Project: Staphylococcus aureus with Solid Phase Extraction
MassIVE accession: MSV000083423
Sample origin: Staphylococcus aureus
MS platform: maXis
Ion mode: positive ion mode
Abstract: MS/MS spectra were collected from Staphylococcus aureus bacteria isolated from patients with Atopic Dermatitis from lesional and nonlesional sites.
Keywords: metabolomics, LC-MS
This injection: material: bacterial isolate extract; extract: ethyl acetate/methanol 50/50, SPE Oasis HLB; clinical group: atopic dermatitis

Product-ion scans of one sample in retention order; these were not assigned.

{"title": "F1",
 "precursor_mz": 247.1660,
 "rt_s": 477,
 "moz": [124.086, 125.092, 182.964, 230.135],
 "abundance": [100, 11, 8, 10]}

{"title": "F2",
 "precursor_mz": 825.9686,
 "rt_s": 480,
 "moz": [89.060, 248.919, 263.906, 264.890, 316.903, 331.905, 337.892, 339.906, 447.705, 514.752, 575.010, 584.693, 620.848, 767.425, 767.442, 769.130, 781.858, 822.836, 823.033, 823.536, 825.956],
 "abundance": [19, 21, 20, 12, 13, 15, 13, 17, 13, 13, 11, 5, 9, 9, 13, 7, 7, 5, 10, 8, 100]}

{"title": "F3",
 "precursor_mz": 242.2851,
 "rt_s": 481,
 "moz": [241.836, 242.105, 242.247, 242.280],
 "abundance": [10, 10, 25, 100]}

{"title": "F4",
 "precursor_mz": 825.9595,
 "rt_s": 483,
 "moz": [198.964, 221.125, 245.892, 246.041, 252.935, 271.929, 293.889, 319.234, 332.984, 355.918, 396.924, 447.914, 465.959, 469.934, 539.334, 545.974, 561.921, 564.968, 581.945, 693.917, 711.969, 825.958],
 "abundance": [20, 12, 9, 18, 15, 11, 13, 12, 17, 10, 11, 9, 11, 16, 16, 10, 14, 12, 13, 15, 9, 100]}

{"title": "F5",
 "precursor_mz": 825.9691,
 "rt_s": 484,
 "moz": [166.026, 225.842, 243.895, 245.891, 248.912, 249.121, 266.888, 295.930, 299.922, 328.952, 357.903, 358.891, 381.234, 388.757, 542.963, 581.901, 581.934, 602.951, 657.019, 693.953, 767.480, 825.964],
 "abundance": [5, 9, 6, 16, 12, 10, 11, 10, 5, 8, 6, 7, 6, 8, 6, 12, 12, 11, 5, 13, 11, 100]}

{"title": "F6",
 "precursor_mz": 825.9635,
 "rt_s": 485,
 "moz": [198.975, 243.898, 247.940, 256.966, 264.891, 264.990, 266.890, 269.005, 333.917, 337.890, 342.923, 420.886, 432.958, 437.373, 514.953, 543.405, 551.509, 581.943, 622.986, 693.958, 695.932, 825.969],
 "abundance": [9, 9, 8, 8, 9, 8, 8, 7, 10, 6, 14, 9, 8, 7, 8, 7, 8, 14, 8, 6, 9, 100]}

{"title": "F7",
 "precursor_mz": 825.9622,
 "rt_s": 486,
 "moz": [216.985, 245.883, 258.957, 272.934, 273.213, 337.905, 449.906, 469.901, 469.933, 487.935, 539.487, 548.744, 561.945, 563.915, 585.197, 587.545, 657.975, 693.932, 790.892, 822.994, 824.401, 825.952],
 "abundance": [18, 10, 13, 8, 10, 8, 17, 17, 17, 14, 9, 13, 9, 16, 15, 13, 9, 23, 15, 9, 19, 100]}

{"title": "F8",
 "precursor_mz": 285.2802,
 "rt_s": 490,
 "moz": [90.973, 97.058, 98.103, 103.073, 191.160, 192.188, 201.175, 247.242, 248.247, 265.274, 267.265, 279.823, 283.278, 285.282],
 "abundance": [19, 19, 17, 15, 16, 4, 10, 13, 16, 12, 8, 14, 10, 100]}

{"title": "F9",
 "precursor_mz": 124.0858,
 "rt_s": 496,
 "moz": [123.088, 124.033, 124.086],
 "abundance": [3, 12, 100]}

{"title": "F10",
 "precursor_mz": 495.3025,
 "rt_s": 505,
 "moz": [137.062, 187.948, 244.851, 294.875, 354.271, 459.388, 493.311, 495.301],
 "abundance": [12, 5, 7, 11, 3, 7, 10, 100]}

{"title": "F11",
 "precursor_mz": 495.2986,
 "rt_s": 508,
 "moz": [123.041, 157.121, 158.966, 353.267, 408.791, 493.224, 495.298],
 "abundance": [3, 8, 9, 6, 6, 8, 100]}

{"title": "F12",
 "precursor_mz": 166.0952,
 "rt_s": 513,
 "moz": [165.111, 166.097, 166.139],
 "abundance": [6, 100, 15]}

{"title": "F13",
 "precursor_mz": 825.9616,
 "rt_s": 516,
 "moz": [99.075, 117.091, 184.893, 190.910, 211.929, 233.165, 243.879, 245.888, 246.889, 331.254, 339.936, 460.777, 469.927, 552.547, 581.941, 592.790, 660.367, 693.873, 693.917, 793.351, 823.350, 825.964],
 "abundance": [9, 10, 9, 9, 8, 8, 8, 16, 6, 10, 7, 9, 9, 10, 29, 9, 10, 12, 9, 6, 10, 100]}

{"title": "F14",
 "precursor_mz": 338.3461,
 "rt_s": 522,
 "moz": [139.145, 163.143, 279.160, 321.307, 325.337, 338.347],
 "abundance": [39, 37, 6, 18, 10, 100]}

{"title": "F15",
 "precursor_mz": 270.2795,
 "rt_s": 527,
 "moz": [251.163, 270.278],
 "abundance": [2, 100]}

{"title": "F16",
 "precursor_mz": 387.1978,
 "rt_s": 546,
 "moz": [97.028, 162.905, 190.902, 272.097, 329.324, 342.197, 361.872, 385.186, 385.254, 387.199],
 "abundance": [17, 11, 10, 12, 16, 12, 7, 14, 30, 100]}

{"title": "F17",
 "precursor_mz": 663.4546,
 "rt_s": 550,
 "moz": [175.134, 251.050, 254.107, 307.129, 327.076, 383.105, 383.143, 384.147, 439.130, 439.202, 440.211, 441.212, 495.271, 496.228, 496.271, 497.242, 551.284, 551.329, 552.342, 607.390, 608.411, 663.448],
 "abundance": [6, 5, 5, 5, 38, 7, 25, 14, 6, 72, 16, 7, 57, 9, 27, 6, 10, 42, 23, 33, 8, 100]}

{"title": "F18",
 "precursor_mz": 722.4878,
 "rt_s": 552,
 "moz": [251.057, 327.078, 383.139, 384.137, 439.145, 439.199, 440.203, 495.264, 496.268, 497.279, 551.324, 551.497, 552.324, 607.393, 608.389, 609.393, 663.368, 663.453, 664.402, 664.457, 665.437, 685.439],
 "abundance": [8, 22, 28, 11, 7, 66, 20, 69, 34, 9, 70, 6, 21, 46, 35, 9, 6, 100, 6, 51, 8, 29]}

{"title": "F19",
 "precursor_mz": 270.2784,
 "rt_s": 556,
 "moz": [270.047, 270.147, 270.183, 270.277],
 "abundance": [4, 8, 7, 100]}

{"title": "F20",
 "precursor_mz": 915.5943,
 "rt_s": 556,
 "moz": [101.045, 145.053, 175.127, 252.141, 253.120, 299.262, 300.259, 328.297, 347.095, 365.075, 405.136, 552.509, 553.508, 633.289, 645.347, 646.346, 647.348, 673.378, 674.369, 675.385, 912.627, 915.604],
 "abundance": [2, 2, 2, 2, 3, 2, 2, 3, 3, 3, 8, 2, 2, 2, 17, 5, 5, 12, 3, 4, 2, 100]}

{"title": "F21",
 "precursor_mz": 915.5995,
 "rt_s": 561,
 "moz": [175.131, 256.110, 285.820, 300.262, 312.134, 328.291, 405.138, 425.293, 578.499, 645.335, 646.348, 647.364, 660.474, 673.385, 674.368, 686.424, 745.494, 748.928, 750.527, 757.390, 767.487, 915.599],
 "abundance": [5, 4, 4, 5, 4, 6, 8, 6, 4, 12, 6, 4, 4, 14, 5, 5, 5, 4, 4, 4, 3, 100]}

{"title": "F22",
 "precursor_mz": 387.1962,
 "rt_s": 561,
 "moz": [326.997, 339.344, 385.182, 385.227, 387.196],
 "abundance": [19, 6, 14, 28, 100]}

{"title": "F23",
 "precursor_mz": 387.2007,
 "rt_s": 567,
 "moz": [139.038, 156.073, 190.908, 197.071, 200.047, 203.144, 342.774, 344.219, 369.097, 385.116, 385.253, 385.300, 387.200],
 "abundance": [11, 6, 7, 9, 9, 6, 6, 9, 6, 11, 6, 8, 100]}

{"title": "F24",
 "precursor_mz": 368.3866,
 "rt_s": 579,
 "moz": [110.105, 125.116, 140.959, 209.083, 211.095, 270.236, 284.299, 350.371, 368.384],
 "abundance": [15, 14, 12, 8, 10, 9, 8, 7, 100]}

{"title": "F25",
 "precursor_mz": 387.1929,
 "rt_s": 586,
 "moz": [115.080, 201.096, 329.152, 342.199, 345.131, 347.887, 368.978, 385.225, 385.246],
 "abundance": [79, 36, 98, 87, 69, 63, 72, 52, 100]}

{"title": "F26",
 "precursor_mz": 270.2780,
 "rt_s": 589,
 "moz": [136.082, 270.277],
 "abundance": [9, 100]}

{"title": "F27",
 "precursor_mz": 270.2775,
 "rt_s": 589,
 "moz": [121.099, 211.129, 222.063, 270.278],
 "abundance": [6, 4, 10, 100]}

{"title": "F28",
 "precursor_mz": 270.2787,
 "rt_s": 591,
 "moz": [164.115, 188.900, 209.989, 252.188, 270.278],
 "abundance": [13, 5, 10, 11, 100]}

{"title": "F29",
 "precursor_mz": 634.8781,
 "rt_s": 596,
 "moz": [158.961, 226.954, 227.955, 362.925, 363.926, 430.861, 430.922, 431.195, 432.848, 432.881, 432.932, 498.862, 498.905, 501.094, 631.420, 633.365],
 "abundance": [52, 100, 26, 23, 14, 12, 27, 13, 21, 15, 11, 11, 32, 6, 6, 11]}

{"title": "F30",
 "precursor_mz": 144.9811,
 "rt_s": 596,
 "moz": [103.932, 114.957, 116.971, 118.965, 121.966, 131.960, 133.983, 135.948, 142.982, 144.981],
 "abundance": [10, 8, 9, 5, 64, 26, 9, 9, 7, 100]}

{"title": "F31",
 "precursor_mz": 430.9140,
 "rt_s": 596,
 "moz": [140.957, 226.909, 226.950, 287.978, 293.869, 294.941, 351.115, 362.925, 386.865, 413.374, 429.283],
 "abundance": [19, 12, 100, 8, 10, 14, 12, 8, 14, 12, 11]}

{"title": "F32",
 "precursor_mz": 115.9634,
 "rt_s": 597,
 "moz": [115.963, 116.337],
 "abundance": [100, 10]}

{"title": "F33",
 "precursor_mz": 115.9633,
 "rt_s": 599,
 "moz": [106.938, 115.965],
 "abundance": [21, 100]}

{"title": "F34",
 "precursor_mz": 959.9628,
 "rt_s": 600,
 "moz": [141.022, 331.826, 341.986, 353.934, 386.905, 446.049, 452.693, 549.185, 563.954, 593.591, 646.622, 690.165, 714.024, 714.958, 740.370, 754.664, 783.640, 791.009, 884.065, 923.026, 957.998, 959.966],
 "abundance": [2, 3, 4, 2, 4, 4, 3, 2, 2, 3, 2, 1, 1, 3, 1, 2, 2, 2, 1, 2, 6, 100]}

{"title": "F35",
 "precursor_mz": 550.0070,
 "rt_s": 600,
 "moz": [115.959, 117.958, 131.949, 133.967, 227.921, 229.924, 238.955, 245.931, 246.919, 248.905, 254.982, 265.877, 321.923, 324.840, 392.000, 413.857, 453.936, 508.990, 527.001, 527.504, 529.652, 538.496],
 "abundance": [100, 20, 24, 34, 24, 21, 37, 18, 19, 28, 19, 18, 23, 19, 22, 18, 26, 34, 82, 59, 22, 19]}
